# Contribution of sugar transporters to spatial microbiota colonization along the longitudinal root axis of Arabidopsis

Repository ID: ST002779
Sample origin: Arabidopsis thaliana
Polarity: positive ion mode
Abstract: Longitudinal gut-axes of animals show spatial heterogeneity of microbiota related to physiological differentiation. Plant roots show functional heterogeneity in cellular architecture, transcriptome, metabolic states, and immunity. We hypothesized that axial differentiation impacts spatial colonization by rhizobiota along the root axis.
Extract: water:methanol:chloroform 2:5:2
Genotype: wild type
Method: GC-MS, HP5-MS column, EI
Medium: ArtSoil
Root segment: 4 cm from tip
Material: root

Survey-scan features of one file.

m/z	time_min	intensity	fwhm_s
220.097	14.47	1.2e4	2
131.042	14.47	1.2e4	2
129.037	14.47	1.0e4	3
191.090	14.47	8.7e3	3
229.106	14.47	7.1e3	2
143.053	14.47	7.0e3	4
245.097	14.47	6.9e3	2
221.091	14.47	5.7e3	2
359.147	14.47	5.2e3	2
169.068	14.47	4.0e3	2
375.149	14.47	3.4e3	2
230.110	14.47	3.4e3	2
72.039	14.47	3.1e3	4
150.052	14.47	2.9e3	4
132.040	14.47	2.9e3	2
189.083	14.47	1.7e4	2
243.095	14.47	1.4e4	2
100.021	14.47	6.8e3	2
130.056	14.47	5.9e3	1
100.055	14.47	5.3e3	1
146.080	14.47	5.1e3	2
171.076	14.47	5.1e3	1
303.119	14.47	4.7e3	2
262.129	14.47	4.1e3	3
258.108	14.47	3.9e3	2
317.135	14.47	3.8e3	2
172.092	14.47	3.8e3	3
99.041	14.47	3.3e3	2
260.115	14.47	3.0e3	1
257.104	14.47	2.7e3	2
431.177	14.47	1.7e4	1
446.200	14.47	1.6e4	1
259.115	14.47	1.2e4	1
187.107	14.47	1.0e4	1
316.131	14.47	6.7e3	1
357.136	14.47	5.1e3	1
190.085	14.47	4.1e3	2
330.146	14.47	3.6e3	2
356.150	14.47	3.3e3	2
263.131	14.47	2.5e3	2
134.045	14.48	2.5e3	8
103.057	14.49	2.0e4	3
364.179	14.49	7.1e3	2
277.146	14.49	6.6e3	1
173.086	14.49	3.4e3	1
518.240	14.51	2.3e4	2
428.190	14.51	1.2e4	2
188.092	14.51	1.0e4	2
403.194	14.51	4.4e3	2
503.216	14.51	3.9e3	2
127.025	14.53	3.0e3	7
303.120	14.54	3.8e3	2
321.152	14.55	2.6e3	4
450.211	14.55	2.5e3	3
236.072	14.55	8.8e3	2
229.107	14.55	7.7e3	2
482.182	14.55	7.4e3	2
230.113	14.55	4.1e3	2
146.023	14.55	3.6e3	2
289.074	14.55	3.0e3	1
257.100	14.55	2.4e3	2
129.072	14.55	2.1e4	2
305.139	14.55	3.9e3	3
231.090	14.56	5.8e3	3
243.115	14.56	3.4e3	3
317.141	14.56	2.8e3	3
435.185	14.56	2.6e3	2
203.092	14.56	4.2e3	3
207.096	14.56	2.8e3	2
163.061	14.57	3.3e3	3
169.068	14.57	4.4e3	3
190.079	14.57	3.4e3	3
369.146	14.57	2.6e3	2
295.118	14.57	1.9e4	2
206.099	14.57	1.2e4	3
129.037	14.57	5.6e3	2
178.081	14.57	3.3e3	2
290.155	14.57	3.1e3	2
377.163	14.58	4.2e3	2
146.076	14.58	3.4e3	3
116.030	14.58	3.0e3	2
318.148	14.61	1.3e4	2
432.196	14.61	4.6e3	2
433.200	14.61	2.7e3	2
145.060	14.62	3.0e3	2
131.035	14.62	1.7e4	2
83.050	14.62	1.1e4	2
233.123	14.62	8.2e3	2
344.150	14.62	5.1e3	2
172.096	14.62	4.7e3	2
246.108	14.62	4.2e3	2
210.094	14.62	3.8e3	2
323.155	14.62	3.5e3	2
466.226	14.62	3.4e3	2
243.105	14.62	3.3e3	2
265.110	14.62	3.0e3	1
127.054	14.62	3.0e3	2
245.110	14.62	2.6e3	3
270.124	14.62	2.6e3	2
305.141	14.62	2.0e4	2
291.125	14.62	2.0e4	2
191.090	14.62	2.0e4	3
130.072	14.62	1.8e4	2
201.104	14.62	1.8e4	2
105.072	14.62	1.8e4	2
131.039	14.62	1.8e4	3
133.014	14.62	1.7e4	1
277.146	14.62	1.4e4	2
307.153	14.62	1.2e4	2
274.128	14.62	1.1e4	2
216.089	14.62	1.1e4	2
364.178	14.62	1.0e4	2
221.085	14.62	1.0e4	2
163.068	14.62	8.4e3	2
374.163	14.62	7.5e3	2
150.053	14.62	7.3e3	2
100.058	14.62	7.3e3	2
232.113	14.62	7.1e3	2
244.117	14.62	6.2e3	2
262.128	14.62	6.0e3	2
343.145	14.62	6.0e3	2
300.143	14.62	5.7e3	2
114.038	14.62	5.6e3	2
376.174	14.62	5.6e3	2
269.124	14.62	5.4e3	2
101.042	14.62	5.1e3	2
207.034	14.62	4.5e3	3
151.041	14.62	4.4e3	2
134.047	14.62	4.3e3	3
464.212	14.62	4.2e3	2
72.040	14.62	4.1e3	2
234.107	14.62	4.0e3	2
186.091	14.62	3.8e3	2
175.060	14.62	3.5e3	2
308.154	14.62	3.3e3	2
243.109	14.62	3.2e3	2
268.117	14.62	3.2e3	2
302.139	14.62	3.2e3	2
245.114	14.62	3.1e3	2
142.066	14.62	2.9e3	2
169.070	14.62	2.9e3	2
91.053	14.62	2.8e3	2
247.114	14.62	2.8e3	2
173.088	14.62	2.8e3	1
358.167	14.62	2.6e3	2
128.054	14.62	2.5e3	2
276.138	14.62	2.5e3	2
345.150	14.62	2.5e3	1
331.151	14.62	2.5e3	2
177.081	14.62	2.5e3	2
143.053	14.63	7.6e3	2
365.182	14.63	4.7e3	2
278.145	14.63	4.4e3	2
215.088	14.63	3.3e3	2
186.093	14.63	3.0e3	2
102.042	14.63	2.7e3	3
256.117	14.63	2.5e3	2
203.095	14.63	4.0e3	2
174.112	14.67	5.6e3	2
244.087	14.67	3.2e3	1
131.084	14.67	3.1e3	1
156.120	14.68	4.8e3	1
273.112	14.69	5.0e3	2
303.118	14.70	9.5e3	2
127.025	14.71	3.1e3	52
133.014	14.71	5.2e3	3
134.044	14.71	3.7e3	3
203.090	14.71	3.1e3	2
257.102	14.71	3.0e3	2
130.066	14.71	2.9e3	6
345.135	14.71	2.7e3	3
218.109	14.72	1.9e4	1
191.091	14.72	1.5e4	1
361.166	14.72	9.8e3	1
450.208	14.72	7.7e3	2
219.103	14.72	7.3e3	1
333.168	14.72	5.0e3	1
169.067	14.72	4.8e3	1
305.138	14.72	4.6e3	2
467.211	14.72	4.1e3	1
143.052	14.72	4.0e3	2
319.152	14.72	3.8e3	2
241.077	14.72	3.7e3	1
331.152	14.72	3.1e3	2
317.140	14.72	2.5e3	1
232.097	14.72	3.1e3	2
299.238	14.75	7.7e3	2
117.036	14.75	1.5e4	3
129.036	14.75	6.5e3	5
294.115	14.77	2.8e3	2
324.155	14.77	6.2e3	2
293.129	14.77	5.2e3	2
204.097	14.78	8.1e3	2
201.103	14.78	4.1e3	1
191.088	14.78	3.2e3	2
105.071	14.78	2.7e3	2
291.126	14.78	2.5e3	2
230.109	14.78	2.4e3	2
157.067	14.78	1.9e4	2
129.071	14.78	1.6e4	2
160.078	14.78	1.6e4	2
103.057	14.78	1.2e4	2
89.041	14.78	7.9e3	2
229.107	14.78	7.3e3	2
133.014	14.78	4.3e3	2
130.070	14.78	4.2e3	2
191.091	14.78	3.8e3	2
233.120	14.78	3.1e3	2
100.060	14.78	2.7e3	2
307.154	14.78	2.6e3	2
189.076	14.78	6.6e3	3
133.052	14.78	5.6e3	1
305.140	14.78	3.1e3	3
277.146	14.78	2.6e3	2
202.104	14.79	2.7e3	2
78.026	14.82	5.0e3	2
218.103	14.82	7.5e3	2
355.066	14.88	2.5e3	2
244.086	14.88	8.8e3	2
204.098	14.88	1.8e4	2
89.041	14.88	7.5e3	2
221.083	14.88	6.1e3	2
143.053	14.88	2.8e3	3
101.040	14.88	2.4e3	2
129.071	14.89	2.1e4	2
117.036	14.89	2.1e4	2
229.105	14.89	1.1e4	2
331.155	14.89	8.7e3	2
305.139	14.89	8.2e3	2
133.047	14.89	6.8e3	2
207.103	14.89	5.2e3	2
231.117	14.89	4.6e3	2
291.125	14.89	4.2e3	2
190.077	14.89	3.1e3	2
150.053	14.89	2.4e3	3
307.154	14.89	1.7e4	2
103.056	14.89	1.4e4	2
189.075	14.89	1.2e4	2
191.090	14.89	1.2e4	2
206.106	14.89	1.1e4	2
345.170	14.89	6.8e3	2
133.036	14.89	6.8e3	2
421.203	14.89	5.3e3	2
255.120	14.89	4.2e3	2
306.144	14.89	4.2e3	2
419.188	14.89	3.4e3	2
332.156	14.89	3.3e3	2
230.109	14.89	3.3e3	2
183.082	14.89	2.9e3	2
346.169	14.89	2.5e3	2
277.145	14.89	5.7e3	2
130.070	14.89	4.2e3	2
83.049	14.89	3.0e3	2
259.116	14.89	2.9e3	2
374.126	14.95	1.1e4	1
375.134	14.95	3.6e3	3
304.132	14.97	4.8e3	2
449.163	14.97	3.2e3	2
359.116	14.97	5.4e3	1
303.127	14.98	3.1e3	2
215.091	14.98	9.5e3	2
382.113	14.98	3.2e3	2
133.047	14.98	2.3e4	2
92.992	14.98	2.1e4	1
133.014	14.98	1.9e4	1
333.166	14.98	1.8e4	1
361.165	14.98	1.7e4	1
345.136	14.98	1.7e4	2
203.090	14.98	1.7e4	1
305.140	14.98	1.6e4	2
257.100	14.98	1.3e4	1
143.053	14.98	1.3e4	2
271.117	14.98	1.2e4	1
157.067	14.98	1.1e4	2
381.114	14.98	1.1e4	1
306.145	14.98	1.1e4	2
163.062	14.98	9.9e3	1
317.141	14.98	9.3e3	2
130.070	14.98	8.7e3	2
167.012	14.98	7.7e3	1
89.041	14.98	7.7e3	2
360.157	14.98	7.7e3	1
331.154	14.98	7.6e3	1
113.042	14.98	7.6e3	2
229.107	14.98	7.3e3	2
150.049	14.98	6.9e3	2
155.054	14.98	6.9e3	2
259.114	14.98	6.9e3	1
190.081	14.98	6.9e3	2
101.040	14.98	6.7e3	2
220.111	14.98	6.6e3	1
245.108	14.98	6.5e3	2
242.114	14.98	6.5e3	1
383.111	14.98	5.8e3	1
307.137	14.98	5.7e3	1
471.160	14.98	5.6e3	2
233.102	14.98	5.3e3	2
450.206	14.98	5.3e3	2
135.008	14.98	5.2e3	1
183.048	14.98	5.2e3	1
170.072	14.98	5.2e3	1
151.037	14.98	4.7e3	2
486.185	14.98	4.4e3	1
177.073	14.98	4.3e3	2
109.029	14.98	4.3e3	1
134.043	14.98	4.3e3	2
379.161	14.98	3.9e3	1
230.111	14.98	3.9e3	2
318.143	14.98	3.8e3	2
72.040	14.98	3.7e3	2
255.086	14.98	3.5e3	1
171.077	14.98	3.5e3	1
142.077	14.98	3.3e3	1
111.027	14.98	3.2e3	1
216.094	14.98	3.1e3	2
237.049	14.98	2.8e3	1
335.165	14.98	2.7e3	1
99.029	14.98	2.6e3	2
64.960	14.98	2.5e3	1
131.038	14.99	2.1e4	3
169.067	14.99	1.8e4	1
69.033	14.99	1.6e4	2
206.100	14.99	9.7e3	1
81.034	14.99	6.9e3	2
135.004	14.99	6.2e3	2
101.036	14.99	6.1e3	1
225.052	14.99	5.5e3	1
231.100	14.99	5.2e3	2
471.164	14.99	4.9e3	2
91.055	14.99	2.7e3	3
328.963	15.00	6.0e3	2
384.966	15.00	5.3e3	2
225.046	15.00	4.2e3	1
266.021	15.00	3.8e3	2
549.019	15.00	2.7e3	2
400.987	15.01	2.1e4	2
324.986	15.01	2.1e4	2
399.004	15.01	2.0e4	2
475.000	15.01	1.9e4	2
295.101	15.01	1.8e4	2
458.971	15.01	1.4e4	2
265.023	15.01	1.2e4	2
532.988	15.01	1.1e4	2
327.966	15.01	9.4e3	2
205.052	15.01	7.0e3	1
248.988	15.01	6.7e3	2
268.000	15.01	6.7e3	2
487.072	15.01	5.9e3	2
299.061	15.01	5.8e3	2
279.070	15.01	5.8e3	2
516.957	15.01	5.5e3	2
369.119	15.01	5.2e3	2
268.995	15.01	5.2e3	2
339.037	15.01	5.1e3	2
382.973	15.01	4.7e3	2
489.062	15.01	4.6e3	2
285.045	15.01	4.2e3	2
145.084	15.01	4.1e3	2
413.053	15.01	4.0e3	2
518.963	15.01	3.6e3	2
463.946	15.01	3.6e3	2
250.982	15.01	3.5e3	1
488.074	15.01	3.5e3	2
517.956	15.01	3.2e3	2
345.014	15.01	2.8e3	2
224.081	15.01	2.5e3	2
323.006	15.01	3.3e3	2
129.037	15.06	2.9e3	3
227.099	15.15	7.8e3	2
353.114	15.15	4.7e3	2
221.083	15.16	2.7e3	7
333.136	15.19	5.0e3	2
292.131	15.19	4.0e3	3
319.153	15.19	4.0e3	3
189.075	15.22	1.2e4	2
218.107	15.22	7.3e3	2
305.139	15.22	3.8e3	3
435.182	15.22	3.4e3	2
203.088	15.22	2.6e3	2
117.036	15.22	5.1e3	3
133.046	15.22	4.4e3	2
133.013	15.22	4.1e3	3
147.173	15.22	3.4e3	20
143.052	15.22	3.1e3	2
219.104	15.22	2.9e3	1
129.070	15.22	5.4e3	3
117.070	15.26	3.6e3	2
291.129	15.26	5.0e3	2
201.081	15.26	3.5e3	2
157.101	15.27	3.0e3	2
217.101	15.30	7.1e3	8
237.129	15.31	4.7e3	2
333.185	15.31	2.9e3	2
129.038	15.33	7.5e3	2
311.238	15.33	4.3e3	2
67.054	15.33	2.9e3	2
117.036	15.33	1.4e4	2
81.068	15.33	2.6e3	3
84.056	15.33	3.1e3	2
447.145	15.35	2.5e3	2
